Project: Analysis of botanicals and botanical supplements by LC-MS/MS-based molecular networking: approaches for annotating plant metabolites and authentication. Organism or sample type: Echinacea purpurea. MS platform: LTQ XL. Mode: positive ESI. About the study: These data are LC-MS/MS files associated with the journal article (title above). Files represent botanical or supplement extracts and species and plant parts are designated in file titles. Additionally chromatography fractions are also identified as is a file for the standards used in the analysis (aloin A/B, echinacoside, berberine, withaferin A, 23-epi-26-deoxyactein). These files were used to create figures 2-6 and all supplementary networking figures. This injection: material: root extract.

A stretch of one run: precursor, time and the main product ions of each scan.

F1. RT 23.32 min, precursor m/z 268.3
250.1; 1000
227.0; 387
211.0; 321
122.9; 241
226.3; 204
109.0; 201
137.0; 167
268.2; 150
222.1; 132
193.1; 125

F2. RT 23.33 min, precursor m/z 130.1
130.0; 1000
73.8; 413
88.9; 136
56.9; 52
111.9; 37
71.9; 15

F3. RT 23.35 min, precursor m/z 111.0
90.3; 1000
99.2; 170
68.8; 127
110.9; 67
83.0; 57
92.9; 48

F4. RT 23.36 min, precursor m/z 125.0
106.9; 1000
96.9; 601
124.8; 156
82.9; 136
68.7; 59
80.8; 55
78.9; 41

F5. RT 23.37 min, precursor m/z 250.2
167.0; 1000
94.9; 284
108.9; 185
177.1; 155
107.0; 130
152.0; 120
149.1; 117
80.8; 108
92.9; 104
194.0; 100

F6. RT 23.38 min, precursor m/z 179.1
137.0; 1000
161.0; 751
137.9; 302
151.0; 212
121.1; 181
133.0; 126
123.0; 121
119.0; 116
109.0; 105
94.9; 71

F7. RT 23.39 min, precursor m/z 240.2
108.9; 1000
182.9; 958
94.9; 653
240.2; 479
80.9; 258
222.1; 233
123.0; 157
82.9; 145
183.8; 87
164.9; 78

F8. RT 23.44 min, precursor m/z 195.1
138.9; 1000
177.0; 265
167.0; 128
137.0; 96
149.0; 91
153.0; 75
135.0; 74
159.0; 35

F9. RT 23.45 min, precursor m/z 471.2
172.0; 1000
268.0; 923
453.1; 606
413.3; 324
415.4; 314
397.3; 310
383.1; 283
325.2; 280
311.1; 244
281.1; 231

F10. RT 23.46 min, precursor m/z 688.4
615.5; 1000
542.2; 508
632.4; 495
670.5; 467
587.5; 411
549.5; 327
333.1; 303
413.4; 263
441.3; 244
373.2; 185

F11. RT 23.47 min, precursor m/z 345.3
284.2; 1000
307.9; 364
327.2; 279
308.9; 91
286.9; 80
294.2; 68
317.0; 65
303.1; 54
271.4; 47
239.1; 43

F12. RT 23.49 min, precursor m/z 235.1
179.0; 1000
217.1; 531
177.0; 125
175.1; 111
193.1; 92
122.9; 91
161.1; 82
189.1; 79
207.1; 79
108.9; 44

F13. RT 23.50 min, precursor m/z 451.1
433.4; 1000
432.3; 560
393.3; 429
391.2; 410
405.3; 221
389.4; 194
333.3; 170
349.2; 169
377.3; 168
363.2; 166

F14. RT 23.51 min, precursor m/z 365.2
347.3; 1000
307.2; 543
305.1; 445
277.1; 284
319.3; 169
263.1; 161
321.2; 137
235.1; 115
247.1; 108
304.1; 105

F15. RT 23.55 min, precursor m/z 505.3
487.3; 1000
447.4; 382
417.4; 321
445.4; 318
443.3; 274
496.1; 225
431.4; 212
469.2; 205
345.1; 170
377.3; 155

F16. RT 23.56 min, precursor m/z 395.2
377.2; 1000
335.3; 320
337.3; 240
307.2; 217
349.3; 197
359.4; 188
336.6; 172
251.1; 132
319.0; 124
237.0; 117

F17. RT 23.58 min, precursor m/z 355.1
267.0; 1000
337.3; 698
281.2; 478
263.2; 473
314.0; 208
309.0; 186
245.2; 179
295.3; 172
149.0; 163
319.2; 125

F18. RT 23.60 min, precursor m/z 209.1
191.1; 1000
167.9; 320
153.1; 298
167.0; 264
151.0; 202
148.9; 196
209.2; 176
162.9; 153
192.9; 147
181.0; 146

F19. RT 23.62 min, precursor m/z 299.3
268.2; 1000
281.1; 716
254.2; 528
99.0; 303
238.3; 284
282.2; 266
253.2; 216
271.3; 156
239.3; 113
257.2; 103

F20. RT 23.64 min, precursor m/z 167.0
148.9; 1000
94.9; 708
122.9; 482
125.0; 308
139.0; 305
108.9; 278
106.9; 268
121.0; 266
152.1; 213
110.9; 210

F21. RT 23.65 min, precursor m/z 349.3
331.2; 1000
291.3; 553
289.4; 343
349.3; 299
261.0; 102
303.3; 99
307.3; 94
288.7; 90
179.2; 82
321.1; 74

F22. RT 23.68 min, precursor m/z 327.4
309.2; 1000
299.3; 520
282.3; 394
99.1; 343
266.2; 325
291.0; 308
327.1; 308
137.0; 301
227.5; 262
239.1; 234

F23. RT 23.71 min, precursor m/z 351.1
333.3; 1000
293.0; 581
291.1; 455
263.0; 186
315.2; 176
307.3; 156
277.2; 147
319.1; 132
193.0; 118
351.1; 118

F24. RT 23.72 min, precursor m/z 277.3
235.1; 1000
259.1; 660
236.1; 494
221.2; 191
241.1; 167
231.1; 166
179.0; 151
135.0; 121
165.0; 115
163.1; 107

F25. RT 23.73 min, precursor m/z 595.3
369.2; 1000
493.2; 679
193.0; 393
337.1; 333
177.1; 246
207.1; 127
535.4; 105
215.0; 100
577.5; 96
534.4; 92

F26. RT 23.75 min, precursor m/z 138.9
120.9; 1000
96.9; 542
110.8; 285
139.0; 222
94.9; 181
97.9; 118
80.8; 112
93.0; 100
95.9; 74
82.9; 53

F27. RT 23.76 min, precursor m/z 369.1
337.1; 1000
177.0; 207
207.0; 132
191.0; 109
215.0; 48
161.0; 47
341.2; 37
351.2; 32

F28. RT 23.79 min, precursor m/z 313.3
268.4; 1000
295.1; 449
282.1; 420
252.1; 356
181.1; 316
123.0; 225
255.1; 200
296.3; 143
151.1; 143
267.1; 129

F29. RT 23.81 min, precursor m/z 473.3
400.2; 1000
172.0; 900
455.2; 853
313.3; 602
270.1; 486
473.3; 482
437.3; 463
399.1; 432
233.4; 408
412.5; 399

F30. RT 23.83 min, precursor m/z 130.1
130.1; 1000
73.9; 415
89.0; 133
56.9; 68
112.0; 43
88.4; 17
94.9; 14

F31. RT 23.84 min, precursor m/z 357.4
296.2; 1000
339.2; 420
357.3; 279
269.0; 199
283.1; 159
267.2; 146
265.1; 132
278.3; 100
211.2; 98
197.1; 93

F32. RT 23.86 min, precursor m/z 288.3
175.1; 1000
201.1; 817
172.9; 478
118.9; 460
133.0; 383
159.1; 301
232.1; 168
218.2; 163
131.1; 149
116.9; 146

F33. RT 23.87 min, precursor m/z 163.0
104.8; 1000
106.9; 483
120.9; 452
144.9; 434
134.9; 374
162.9; 83
88.8; 74
80.9; 55
122.0; 47
93.0; 41

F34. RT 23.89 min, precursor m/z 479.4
461.2; 1000
421.4; 671
419.4; 666
443.2; 312
293.2; 281
435.6; 216
391.3; 196
291.3; 182
347.1; 177
479.4; 175

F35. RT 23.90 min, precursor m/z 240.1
109.0; 1000
182.9; 986
240.2; 914
94.8; 713
82.8; 238
81.0; 208
198.8; 189
123.0; 172
222.2; 171
165.1; 148

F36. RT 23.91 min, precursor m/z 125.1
106.9; 1000
96.9; 719
124.9; 196
82.8; 147
80.9; 94
68.9; 85
57.0; 34

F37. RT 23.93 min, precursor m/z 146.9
105.7; 1000
119.0; 185
147.0; 108

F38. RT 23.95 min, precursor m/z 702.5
629.5; 1000
646.5; 337
684.6; 317
615.4; 278
601.5; 247
343.3; 224
542.3; 221
347.1; 175
345.1; 162
585.6; 160

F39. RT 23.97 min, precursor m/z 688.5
615.5; 1000
632.4; 972
670.5; 633
514.2; 518
448.4; 493
343.0; 470
333.2; 448
614.9; 444
319.2; 414
306.8; 403

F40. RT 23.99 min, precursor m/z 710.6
583.4; 1000
609.4; 540
543.4; 501
444.4; 330
470.4; 193
378.3; 193
682.7; 192
507.8; 185
692.3; 184
544.2; 168

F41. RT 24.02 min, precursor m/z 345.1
284.2; 1000
308.0; 865
308.7; 295
327.2; 283
317.1; 251
283.3; 237
271.2; 199
294.4; 121
257.9; 103
266.0; 81

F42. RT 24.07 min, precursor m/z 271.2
240.2; 1000
253.2; 995
243.2; 634
211.0; 402
235.1; 372
254.2; 348
225.1; 253
201.0; 189
197.0; 168
169.1; 124

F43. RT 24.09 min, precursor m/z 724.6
597.4; 1000
583.4; 755
444.3; 448
706.6; 433
557.4; 366
458.3; 326
609.4; 318
696.6; 294
634.4; 280
495.6; 280

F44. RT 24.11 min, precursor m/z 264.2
181.1; 1000
94.9; 271
177.1; 180
109.0; 170
194.1; 164
149.0; 162
107.0; 131
124.9; 124
92.8; 124
166.1; 103

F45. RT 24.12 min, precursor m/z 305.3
305.3; 1000
287.1; 773
241.2; 302
245.1; 286
269.4; 258
259.0; 201
291.4; 184
191.1; 145
247.1; 121
189.1; 116

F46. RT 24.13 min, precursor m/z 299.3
268.4; 1000
281.1; 705
254.2; 658
282.3; 312
99.0; 302
238.1; 298
271.2; 206
253.4; 169
225.0; 168
256.1; 139

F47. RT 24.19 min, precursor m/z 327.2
299.2; 1000
309.2; 664
253.3; 424
282.3; 318
98.9; 275
281.1; 174
266.3; 165
269.2; 160
161.1; 140
234.9; 133

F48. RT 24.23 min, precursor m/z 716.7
660.4; 1000
643.5; 247
698.6; 177
642.5; 157
335.3; 84
615.9; 82
319.4; 79
655.7; 71
345.2; 67
612.5; 65

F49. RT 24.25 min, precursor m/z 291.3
273.2; 1000
233.1; 383
249.2; 330
245.2; 287
231.1; 282
151.1; 255
247.1; 214
201.0; 188
277.0; 176
263.1; 169

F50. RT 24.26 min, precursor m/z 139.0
121.0; 1000
96.9; 476
97.9; 313
139.0; 253
110.8; 237
94.9; 186
93.0; 106
69.0; 49
96.3; 43
78.9; 40

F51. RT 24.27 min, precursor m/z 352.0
333.2; 1000
315.2; 920
291.2; 337
293.2; 329
307.7; 274
334.2; 248
335.2; 219
309.2; 212
278.2; 183
301.5; 154

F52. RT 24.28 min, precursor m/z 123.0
123.0; 1000
80.9; 794
94.9; 548
81.8; 183
56.9; 113
66.8; 105

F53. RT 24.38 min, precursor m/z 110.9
90.3; 1000
99.3; 120
68.9; 107
110.9; 80
93.0; 47
82.9; 35

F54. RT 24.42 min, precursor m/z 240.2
109.0; 1000
240.3; 969
183.0; 873
94.9; 674
123.0; 281
83.0; 229
80.8; 202
222.0; 197
84.9; 190
165.0; 162

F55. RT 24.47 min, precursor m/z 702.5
629.5; 1000
646.4; 501
684.6; 376
514.5; 346
632.2; 321
556.4; 308
321.2; 286
601.4; 248
375.3; 231
319.1; 225

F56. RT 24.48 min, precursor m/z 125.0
106.9; 1000
96.9; 684
125.0; 256
82.9; 141
80.9; 73
68.9; 68
83.9; 40

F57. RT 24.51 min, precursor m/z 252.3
196.1; 1000
95.0; 893
179.0; 683
161.0; 467
96.9; 424
133.0; 397
118.9; 284
78.8; 275
107.0; 245
104.9; 244

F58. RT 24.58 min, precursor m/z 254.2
198.0; 1000
197.1; 730
181.0; 588
95.9; 469
94.9; 447
180.0; 439
196.0; 379
111.0; 377
236.2; 369
161.1; 328

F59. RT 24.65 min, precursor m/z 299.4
281.1; 1000
254.2; 300
268.3; 282
282.2; 197
98.9; 157
263.1; 146
211.1; 144
237.9; 144
271.2; 128
255.7; 125

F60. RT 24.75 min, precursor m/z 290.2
177.1; 1000
120.9; 962
134.9; 924
203.2; 596
156.0; 577
175.0; 537
181.0; 523
272.1; 518
180.0; 481
208.2; 472
